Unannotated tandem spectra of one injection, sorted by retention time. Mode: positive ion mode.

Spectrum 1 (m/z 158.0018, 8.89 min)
{121.0515, 100}
{102.0133, 56}
{78.9975, 41}
{94.0407, 35}
{143.9950, 23}
{107.9953, 18}
{72.9872, 15}
{97.9695, 13}
{67.0279, 11}
{56.9423, 11}
{131.0867, 11}
{102.0726, 9}
{147.0932, 7}
{84.9606, 6}
{116.0906, 5}

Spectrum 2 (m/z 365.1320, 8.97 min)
{365.1360, 100}
{85.0291, 33}
{244.1083, 14}
{197.0033, 13}
{141.0731, 12}
{203.0552, 12}
{288.8123, 11}
{98.9847, 10}
{243.1031, 9}
{227.1393, 8}
{75.1019, 8}
{127.0412, 7}
{60.0431, 6}
{239.0367, 4}
{279.9594, 3}

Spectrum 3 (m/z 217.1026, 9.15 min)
{164.9130, 100}
{55.9346, 82}
{217.1060, 78}
{97.0282, 72}
{114.9706, 72}
{148.0510, 71}
{185.9929, 71}
{205.1197, 60}
{115.9759, 59}
{203.0700, 58}
{136.9321, 50}
{96.9595, 46}
{156.0896, 46}
{111.0812, 39}
{84.9591, 38}
{163.1155, 38}
{112.9738, 31}
{142.9068, 24}
{117.9346, 20}
{81.0325, 20}
{119.0484, 19}
{137.0986, 19}
{163.0759, 18}
{137.9894, 18}
{92.9522, 17}
{95.9646, 17}
{200.1500, 11}
{57.0342, 11}
{69.0035, 11}
{116.9980, 10}
{136.0212, 10}
{96.9831, 4}

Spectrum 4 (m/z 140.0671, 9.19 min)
{98.9845, 100}
{60.9861, 98}
{56.9641, 67}
{80.9738, 62}
{102.0129, 54}
{88.0225, 26}
{70.0121, 25}
{81.0548, 17}
{78.9966, 16}
{88.9932, 13}
{96.0779, 12}
{84.9592, 11}
{140.0665, 10}
{61.0062, 9}
{84.0899, 8}
{102.1285, 8}
{62.9633, 7}
{82.0601, 6}
{60.0432, 5}
{55.0541, 4}

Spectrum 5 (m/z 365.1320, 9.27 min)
{365.1348, 100}
{243.1027, 29}
{74.0962, 13}
{60.0431, 11}
{271.0218, 10}
{140.0673, 9}
{327.1848, 7}
{204.0802, 6}
{173.1138, 6}
{186.9228, 5}
{98.9850, 5}
{123.0828, 4}
{266.8835, 4}
{237.0104, 4}
{206.9756, 3}
{243.9087, 3}
{327.2227, 3}
{235.2415, 3}
{324.0784, 2}
{325.9916, 2}
{59.0668, 1}

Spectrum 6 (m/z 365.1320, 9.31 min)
{365.1362, 100}
{266.8835, 14}
{222.9472, 12}
{200.9845, 10}
{74.0960, 9}
{243.0994, 8}
{163.0758, 8}
{188.9176, 5}
{244.2703, 4}
{190.9156, 4}
{226.8714, 3}
{263.0661, 3}
{237.1151, 3}
{245.1405, 2}
{205.1684, 2}
{115.0915, 2}
{221.0882, 1}
{284.8745, 1}
{267.0894, 1}
{220.8785, 1}

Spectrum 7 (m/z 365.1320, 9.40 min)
{365.1352, 100}
{244.1053, 23}
{243.0985, 16}
{155.0467, 12}
{74.0961, 10}
{62.9817, 10}
{255.1035, 9}
{71.0863, 7}
{235.0346, 7}
{330.1299, 6}
{240.1227, 6}
{78.9704, 6}
{203.0506, 5}
{255.8584, 5}
{278.0663, 5}
{327.0408, 4}
{266.8835, 4}
{152.9614, 4}
{188.9224, 3}
{362.9248, 2}
{156.0504, 2}
{242.7709, 2}

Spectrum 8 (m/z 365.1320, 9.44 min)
{365.1353, 100}
{305.9810, 30}
{283.0463, 21}
{71.0837, 13}
{193.8547, 13}
{265.1282, 11}
{227.8728, 11}
{83.0864, 10}
{254.9758, 10}
{243.0992, 8}
{284.9537, 6}
{214.9212, 6}
{301.1205, 6}
{260.8805, 6}
{328.9873, 6}
{77.0377, 6}
{164.9863, 5}
{326.9654, 5}
{196.9997, 4}
{307.3002, 3}
{195.2393, 2}
{303.9199, 2}
{260.0270, 2}
{204.0551, 2}
{254.1507, 1}
{267.9062, 1}

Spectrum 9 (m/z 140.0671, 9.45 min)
{98.9845, 100}
{60.9864, 74}
{80.9737, 51}
{56.9645, 49}
{102.0136, 30}
{61.0067, 16}
{84.9591, 15}
{96.0778, 12}
{81.0542, 11}
{88.9919, 10}
{70.0131, 10}
{78.9976, 10}
{100.1131, 8}
{69.0120, 7}
{88.0212, 7}
{120.0242, 5}

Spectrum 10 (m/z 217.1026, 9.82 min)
{217.1047, 100}
{124.9667, 42}
{84.0787, 41}
{200.0715, 38}
{96.9591, 33}
{84.9622, 30}
{192.1040, 29}
{159.0667, 26}
{57.0701, 26}
{177.0551, 23}
{160.9155, 20}
{133.0091, 20}
{118.0847, 20}
{94.9647, 19}
{107.0523, 17}
{205.1195, 13}
{148.0212, 11}
{138.9686, 8}
{116.9754, 8}
{125.0937, 8}
{159.1140, 6}

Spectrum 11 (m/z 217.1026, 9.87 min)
{191.1066, 100}
{217.1049, 74}
{116.9777, 66}
{163.0759, 56}
{119.0833, 47}
{146.1136, 46}
{148.0182, 42}
{130.0083, 39}
{159.0835, 31}
{159.0442, 29}
{124.9660, 28}
{122.0579, 27}
{202.1107, 23}
{142.9059, 23}
{104.0270, 20}
{138.9627, 16}
{121.0632, 16}
{135.9265, 15}
{156.8460, 13}
{149.0702, 12}
{69.0694, 10}
{192.1093, 9}

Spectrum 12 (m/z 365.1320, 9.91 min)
{365.1346, 100}
{347.1653, 29}
{74.0964, 20}
{243.0992, 11}
{203.0507, 10}
{260.9252, 10}
{284.8918, 9}
{98.9846, 9}
{204.0616, 7}
{276.1270, 7}
{285.0961, 7}
{291.0569, 6}
{168.1511, 5}
{238.8868, 4}

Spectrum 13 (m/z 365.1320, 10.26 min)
{277.0936, 100}
{188.9177, 48}
{58.0721, 41}
{74.0961, 36}
{327.2281, 36}
{254.8691, 34}
{185.1152, 32}
{284.8978, 27}
{306.1561, 24}
{243.0993, 20}
{308.1433, 18}
{226.8759, 17}
{323.9723, 17}
{296.8762, 17}
{292.9235, 17}
{348.1344, 15}
{114.0923, 15}
{124.9003, 14}
{338.0836, 11}
{98.9846, 9}
{326.2222, 7}
{325.1742, 5}

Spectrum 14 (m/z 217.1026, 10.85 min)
{96.9594, 100}
{202.0833, 62}
{116.9786, 53}
{205.1214, 47}
{217.1036, 39}
{135.0823, 37}
{162.0894, 34}
{165.1039, 30}
{83.0865, 30}
{160.0749, 28}
{83.0487, 23}
{175.0063, 22}
{145.0668, 18}
{200.1222, 17}
{121.0671, 15}
{173.0899, 11}
{161.0999, 11}
{115.0856, 11}
{124.9664, 9}
{142.9767, 9}
{91.0480, 8}
{148.0550, 7}
{73.0411, 6}
{165.1214, 4}
{147.0839, 4}

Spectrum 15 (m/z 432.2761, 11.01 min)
{89.0600, 100}
{133.0856, 44}
{177.1117, 15}
{87.0426, 6}
{178.1156, 4}

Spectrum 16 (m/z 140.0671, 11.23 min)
{98.9840, 100}
{60.9859, 56}
{56.9641, 43}
{80.9736, 31}
{102.0137, 20}
{79.0193, 19}
{61.0067, 18}
{96.0782, 10}
{70.0123, 10}
{88.0228, 9}
{120.0200, 7}
{78.9965, 7}
{84.9597, 6}
{81.0547, 6}
{97.0274, 5}
{73.9446, 4}
{55.0183, 4}

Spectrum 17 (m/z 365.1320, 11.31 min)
{365.1359, 100}
{74.0968, 37}
{243.0997, 15}
{333.1456, 13}
{282.9764, 12}
{287.8577, 10}
{233.9025, 9}
{349.1248, 8}
{277.0992, 7}
{337.0942, 7}
{282.8425, 7}
{240.1229, 7}
{267.9011, 7}
{203.0616, 6}
{235.8739, 6}
{188.1112, 6}
{74.9287, 5}
{82.9449, 5}
{285.8854, 5}
{155.0474, 3}
{239.0223, 3}
{240.9326, 3}

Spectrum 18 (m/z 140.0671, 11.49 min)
{98.9843, 100}
{80.9734, 64}
{60.9860, 56}
{56.9649, 33}
{102.0112, 19}
{88.0236, 13}
{70.0124, 12}
{61.0076, 11}
{84.9592, 10}
{78.9975, 9}
{88.9923, 9}
{62.9622, 9}
{79.0164, 7}
{96.0768, 7}
{81.0545, 5}
{100.0767, 5}
{61.9899, 5}
{60.9573, 5}

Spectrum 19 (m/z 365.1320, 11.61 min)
{365.1365, 100}
{308.1566, 21}
{172.9415, 18}
{206.0818, 17}
{295.0465, 17}
{242.8844, 11}
{327.1849, 8}
{243.1374, 8}
{163.1474, 8}
{243.1007, 7}
{106.0358, 6}
{156.0162, 6}
{267.1095, 6}
{202.0534, 5}
{266.8836, 4}
{166.1940, 4}
{271.2097, 4}
{355.0464, 3}
{220.8877, 3}
{307.1650, 2}
{244.0267, 2}

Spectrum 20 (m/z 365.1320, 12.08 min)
{365.1361, 100}
{335.1357, 19}
{350.1214, 17}
{151.0748, 12}
{259.1018, 12}
{199.0268, 11}
{163.0722, 11}
{60.0436, 8}
{243.0995, 7}
{283.1212, 6}
{121.0823, 6}
{326.0882, 6}
{265.1188, 6}
{327.1972, 6}
{241.9325, 4}
{275.1516, 4}
{177.1304, 4}
{116.0760, 4}
{266.8890, 3}
{170.9284, 3}
{326.8408, 1}
{240.0398, 1}

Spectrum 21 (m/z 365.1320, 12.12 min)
{365.1353, 100}
{210.1255, 17}
{243.8976, 12}
{155.0460, 9}
{217.1346, 8}
{127.0146, 8}
{155.0675, 6}
{226.8921, 5}
{163.1110, 5}
{163.0783, 4}
{243.0938, 3}
{100.0743, 3}
{185.0426, 2}
{86.0600, 2}
{307.0458, 2}
{294.8791, 2}
{244.0973, 1}

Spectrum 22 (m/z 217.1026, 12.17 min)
{217.1053, 100}
{55.9327, 56}
{96.9596, 48}
{179.0808, 48}
{124.9662, 39}
{171.0459, 27}
{79.9843, 26}
{178.1113, 26}
{130.0874, 24}
{86.0170, 22}
{142.9022, 21}
{177.0933, 20}
{159.0796, 20}
{122.0238, 20}
{176.0919, 20}
{190.0837, 18}
{97.0989, 17}
{109.1047, 16}
{110.0825, 16}
{178.0514, 15}
{106.0741, 11}
{163.0849, 11}
{157.0629, 9}
{146.0683, 9}
{137.9877, 9}
{148.0408, 8}
{205.9277, 7}
{137.0946, 6}
{164.1097, 6}
{161.1002, 6}
{154.0503, 4}
{57.0363, 4}
{116.9766, 3}

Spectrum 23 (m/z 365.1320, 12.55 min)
{365.1363, 100}
{253.0629, 26}
{243.0994, 18}
{125.0736, 12}
{261.1848, 11}
{138.0962, 11}
{162.0534, 11}
{140.0680, 9}
{270.8344, 9}
{281.1008, 9}
{235.0082, 8}
{326.1884, 7}
{257.0991, 7}
{75.0993, 7}
{155.0475, 7}
{199.8918, 7}
{111.0413, 6}
{327.0472, 5}
{203.0950, 4}
{188.0730, 4}
{325.1807, 4}
{207.0652, 3}
{306.0778, 3}
{243.8115, 3}
{310.0944, 3}
{266.8833, 3}
{244.1786, 3}
{262.8779, 2}
{324.3347, 2}
{129.0525, 1}

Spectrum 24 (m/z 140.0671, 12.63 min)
{98.9841, 100}
{56.9640, 47}
{80.9738, 34}
{60.9863, 24}
{100.1121, 20}
{70.0125, 15}
{102.0131, 14}
{61.0071, 12}
{96.0770, 11}
{78.9988, 9}
{88.9927, 7}
{79.0160, 6}
{101.1145, 4}
{140.0682, 4}
{74.0965, 4}
{55.0540, 4}

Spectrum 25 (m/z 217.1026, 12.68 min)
{217.1064, 100}
{191.1100, 43}
{56.9343, 40}
{203.1432, 37}
{161.1043, 35}
{63.0017, 33}
{96.9595, 30}
{135.0783, 28}
{199.0822, 22}
{69.0676, 22}
{161.0824, 18}
{159.0795, 18}
{162.1017, 18}
{174.0928, 17}
{148.0886, 17}
{119.0635, 17}
{183.0629, 16}
{178.1434, 14}
{81.0728, 12}
{106.9918, 11}
{97.9659, 11}
{188.0317, 11}
{56.9632, 9}
{124.9661, 8}
{205.0702, 8}
{163.8758, 7}
{133.1035, 6}
{160.0446, 2}

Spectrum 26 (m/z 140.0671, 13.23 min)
{56.9641, 100}
{98.9843, 98}
{60.9864, 55}
{80.9734, 55}
{96.0770, 33}
{100.1125, 18}
{102.0131, 16}
{54.9997, 13}
{70.0103, 13}
{88.0228, 11}
{61.0066, 9}
{102.1286, 8}
{84.9578, 8}
{78.9971, 7}
{116.9943, 5}
{80.9453, 5}
{74.0960, 5}
{115.0526, 4}

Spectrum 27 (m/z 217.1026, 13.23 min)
{96.9605, 100}
{217.1038, 55}
{116.9757, 36}
{159.0793, 29}
{148.0179, 29}
{110.0716, 26}
{124.9662, 24}
{189.1163, 21}
{161.1058, 21}
{58.0721, 18}
{130.0086, 16}
{95.9612, 16}
{132.0083, 14}
{156.0896, 14}
{158.0738, 14}
{75.0271, 14}
{113.9633, 13}
{205.1198, 13}
{180.1005, 13}
{133.0691, 11}
{114.9729, 10}
{85.0611, 9}
{86.0202, 8}
{177.0900, 8}
{150.0512, 8}
{55.9348, 7}
{158.0034, 7}
{121.1014, 7}
{155.0882, 6}
{180.0077, 5}
{134.9337, 4}

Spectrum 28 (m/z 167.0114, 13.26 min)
{84.9596, 100}
{98.9848, 28}
{88.9820, 19}
{130.1585, 18}
{67.9338, 17}
{128.0255, 14}
{130.0084, 13}
{74.0951, 12}
{68.9806, 11}
{128.0418, 11}
{110.0092, 10}
{151.0947, 9}
{127.0377, 9}
{80.9733, 9}
{59.0482, 8}
{65.0365, 7}
{66.0182, 7}
{129.0291, 6}
{83.9299, 6}
{108.9639, 5}
{115.0545, 5}
{128.1588, 5}
{123.0547, 4}
{92.0501, 4}

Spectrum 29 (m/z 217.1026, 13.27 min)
{217.1059, 100}
{175.1494, 46}
{96.9595, 35}
{162.0896, 30}
{136.9313, 28}
{145.0298, 27}
{130.0047, 23}
{137.9865, 22}
{157.1045, 21}
{116.9756, 20}
{90.0452, 19}
{120.9531, 16}
{124.9636, 15}
{162.1339, 14}
{160.0804, 13}
{149.0578, 11}
{201.1000, 11}
{202.1686, 10}
{56.9632, 8}
{205.1248, 8}
{73.0643, 7}
{142.0480, 7}
{178.1246, 7}
{137.0622, 5}
{117.0469, 4}
{176.1423, 4}
{109.0800, 2}

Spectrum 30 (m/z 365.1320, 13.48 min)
{365.1358, 100}
{74.0953, 15}
{263.0957, 15}
{284.0672, 12}
{327.2458, 12}
{243.1036, 12}
{239.0216, 11}
{298.0100, 10}
{324.0644, 10}
{349.2475, 9}
{59.0482, 9}
{281.1068, 8}
{197.8924, 8}
{155.0463, 8}
{235.0984, 8}
{320.1886, 7}
{188.0352, 7}
{189.0425, 7}
{174.0515, 7}
{279.1906, 6}
{57.0703, 5}
{354.0355, 5}
{225.1001, 5}
{111.0426, 5}
{327.1099, 5}
{132.0463, 5}
{320.1462, 4}
{199.1100, 4}
{299.1150, 4}
{245.0323, 4}
{349.2022, 4}
{83.0110, 3}
{324.0039, 3}
{327.3159, 3}
{223.0558, 3}
{194.9966, 3}

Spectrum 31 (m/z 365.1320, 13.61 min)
{365.1360, 100}
{348.2281, 26}
{350.1682, 18}
{243.1051, 17}
{325.1870, 15}
{276.1032, 14}
{268.1160, 12}
{204.7735, 10}
{283.1156, 10}
{124.0443, 10}
{261.9205, 9}
{84.9615, 9}
{196.1747, 9}
{310.1607, 8}
{237.1221, 6}
{348.0661, 6}
{297.1179, 4}
{129.0918, 4}
{169.9006, 4}
{282.0402, 2}

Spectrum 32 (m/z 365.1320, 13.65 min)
{365.1353, 100}
{211.9987, 10}
{300.8213, 9}
{312.0874, 8}
{280.9967, 7}
{265.0346, 7}
{269.0868, 7}
{196.9788, 7}
{280.0628, 7}
{199.1330, 6}
{281.1308, 5}
{194.9952, 5}
{281.1706, 4}
{324.3649, 4}
{57.0676, 4}
{358.8670, 4}
{282.1336, 3}
{163.0716, 3}
{284.9333, 3}
{281.1058, 3}
{239.0355, 3}
{267.8844, 3}
{284.8990, 2}
{238.9995, 2}
{149.1001, 2}
{312.1095, 2}
{327.9732, 1}
{296.2192, 1}

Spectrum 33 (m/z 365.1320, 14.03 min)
{365.1353, 100}
{133.0453, 11}
{224.1275, 10}
{155.0479, 10}
{74.0961, 9}
{167.1417, 9}
{226.8736, 7}
{197.8920, 7}
{263.0963, 7}
{97.1022, 6}
{333.1901, 5}
{224.8764, 5}
{347.1016, 4}
{223.0636, 4}
{214.9174, 4}
{93.0711, 4}
{198.1937, 4}
{253.1395, 4}
{201.1096, 3}
{186.0871, 3}
{170.0888, 3}
{119.0483, 3}
{286.0191, 3}
{208.0061, 2}
{232.9828, 2}
{125.0356, 2}
{98.9841, 2}
{333.0872, 2}
{325.0963, 2}
{280.2985, 2}
{179.0765, 2}
{326.1362, 2}
{257.1053, 1}

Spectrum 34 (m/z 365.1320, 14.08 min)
{365.1352, 100}
{120.0427, 21}
{189.0658, 18}
{309.1631, 12}
{224.0971, 10}
{283.0572, 9}
{253.8658, 7}
{336.1680, 7}
{239.0233, 7}
{284.8921, 6}
{180.1001, 5}
{162.0543, 5}
{215.0341, 4}
{229.0951, 4}
{326.1349, 4}
{307.0497, 4}
{253.0898, 3}
{209.0818, 3}
{327.2353, 3}
{287.0081, 3}
{185.0371, 2}
{328.1231, 2}
{74.0983, 2}

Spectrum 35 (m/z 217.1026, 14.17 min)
{96.9602, 100}
{217.1028, 80}
{145.0298, 42}
{163.0390, 40}
{149.0242, 36}
{73.0289, 27}
{88.0744, 26}
{158.9591, 23}
{114.9732, 21}
{147.0768, 21}
{156.9763, 19}
{137.0864, 16}
{161.0825, 15}
{105.0725, 15}
{206.1244, 13}
{136.9381, 11}
{97.9883, 11}
{88.9529, 8}
{55.9343, 7}
{81.0672, 6}

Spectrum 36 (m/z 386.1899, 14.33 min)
{251.1258, 100}
{386.1954, 42}
{252.1293, 9}

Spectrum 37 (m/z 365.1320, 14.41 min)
{365.1368, 100}
{74.0961, 20}
{226.0623, 9}
{178.0603, 8}
{259.1305, 6}
{233.0686, 6}
{278.1123, 6}
{107.9629, 5}
{350.1195, 5}
{241.8466, 5}
{236.0637, 5}
{185.1124, 4}
{219.8607, 4}
{279.0112, 4}
{349.0827, 4}
{287.1839, 3}
{351.1681, 3}
{347.1682, 2}
{155.0461, 2}
{197.8892, 2}
{83.0864, 2}
{267.9022, 1}

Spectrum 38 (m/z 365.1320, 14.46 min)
{365.1366, 100}
{140.0689, 31}
{239.0316, 18}
{105.0343, 11}
{80.9452, 10}
{145.0170, 10}
{220.1327, 9}
{333.1514, 9}
{243.0993, 8}
{210.8523, 8}
{203.0520, 7}
{307.1487, 6}
{121.1014, 5}
{237.0685, 5}
{182.0958, 5}
{277.1733, 5}
{340.2123, 4}
{208.1697, 4}
{207.1145, 4}
{194.1221, 4}
{249.0666, 4}
{204.1437, 3}
{127.0185, 3}
{239.1326, 3}
{285.0435, 3}
{249.0259, 3}
{141.0563, 3}
{163.0823, 2}

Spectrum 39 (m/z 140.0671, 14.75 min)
{98.9847, 100}
{56.9639, 66}
{70.0123, 46}
{61.0072, 43}
{80.9732, 30}
{96.0771, 29}
{60.9860, 26}
{100.1134, 23}
{88.0236, 12}
{88.9924, 9}
{49.9999, 8}
{58.9685, 7}
{97.0998, 5}
{102.0133, 5}
{79.0163, 4}
{67.9622, 4}

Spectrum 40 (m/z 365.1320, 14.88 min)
{365.1353, 100}
{244.8975, 11}
{197.8922, 10}
{181.1224, 9}
{268.0593, 9}
{297.0796, 8}
{275.1297, 7}
{243.1008, 7}
{256.0857, 7}
{311.1421, 6}
{347.1315, 6}
{283.9139, 6}
{323.1025, 5}
{69.0666, 5}
{321.1545, 5}
{221.0811, 4}
{266.8876, 4}
{284.9913, 4}
{185.0939, 3}
{268.8793, 3}
{225.1099, 3}
{147.1145, 3}
{293.1321, 3}
{255.0680, 3}
{348.0746, 3}
{336.0855, 2}
{132.0164, 2}
{292.1492, 2}
{294.2441, 1}

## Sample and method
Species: Streptomyces sp.
Strain: CBMAI 2043
Medium: GYM
Material: culture broth
Study: Endophytic Streptomyces sp. CBMAI 2043
Keywords: Streptomyces, endophytic, Citrus
